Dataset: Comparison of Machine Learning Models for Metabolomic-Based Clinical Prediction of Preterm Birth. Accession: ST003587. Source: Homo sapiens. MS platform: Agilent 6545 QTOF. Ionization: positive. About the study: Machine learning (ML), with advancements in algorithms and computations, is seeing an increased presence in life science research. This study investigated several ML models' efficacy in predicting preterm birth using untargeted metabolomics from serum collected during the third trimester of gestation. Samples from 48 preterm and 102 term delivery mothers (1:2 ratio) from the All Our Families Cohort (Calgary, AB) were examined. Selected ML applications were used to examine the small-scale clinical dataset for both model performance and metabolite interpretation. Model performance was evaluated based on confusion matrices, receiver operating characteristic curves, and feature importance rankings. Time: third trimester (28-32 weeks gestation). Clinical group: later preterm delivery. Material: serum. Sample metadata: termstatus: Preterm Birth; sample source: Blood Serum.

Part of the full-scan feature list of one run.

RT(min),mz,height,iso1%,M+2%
3.19,213.073,3.5e3,10,-
3.19,193.083,2.2e3,-,-
3.19,176.128,1.2e3,-,-
3.20,142.976,8.4e2,-,-
3.20,146.118,3.1e3,-,-
3.20,100.112,1.5e3,-,-
3.20,379.183,6.6e2,-,-
3.21,185.128,1.3e3,-,-
3.23,380.253,7.1e2,-,-
3.23,84.959,2.0e3,-,-
3.24,125.986,4.1e3,-,-
3.24,174.052,2.9e3,-,-
3.24,143.070,2.3e3,-,-
3.24,165.052,1.4e3,-,-
3.24,152.070,3.5e3,-,-
3.24,208.094,2.1e3,-,-
3.25,216.066,8.9e2,-,-
3.25,115.076,8.6e2,-,-
3.25,183.099,6.4e2,-,-
3.25,269.149,6.4e2,-,-
3.25,175.034,1.1e3,-,-
3.26,140.107,2.1e3,-,-
3.26,165.112,1.2e3,-,-
3.26,153.052,8.6e2,-,-
3.26,102.033,7.9e2,-,-
3.26,249.064,6.9e2,-,-
3.26,222.146,6.4e2,-,-
3.27,276.143,4.1e3,15,-
3.27,237.083,1.2e3,-,-
3.27,221.090,9.6e2,-,-
3.27,220.146,1.6e3,-,-
3.27,164.068,7.7e2,-,-
3.28,244.128,8.3e2,-,-
3.28,283.164,1.3e3,-,-
3.28,335.156,1.1e3,-,-
3.28,101.949,1.1e3,-,-
3.28,189.074,8.5e2,-,-
3.29,185.114,2.1e3,16,-
3.29,158.002,1.2e3,-,-
3.29,309.180,1.0e3,-,-
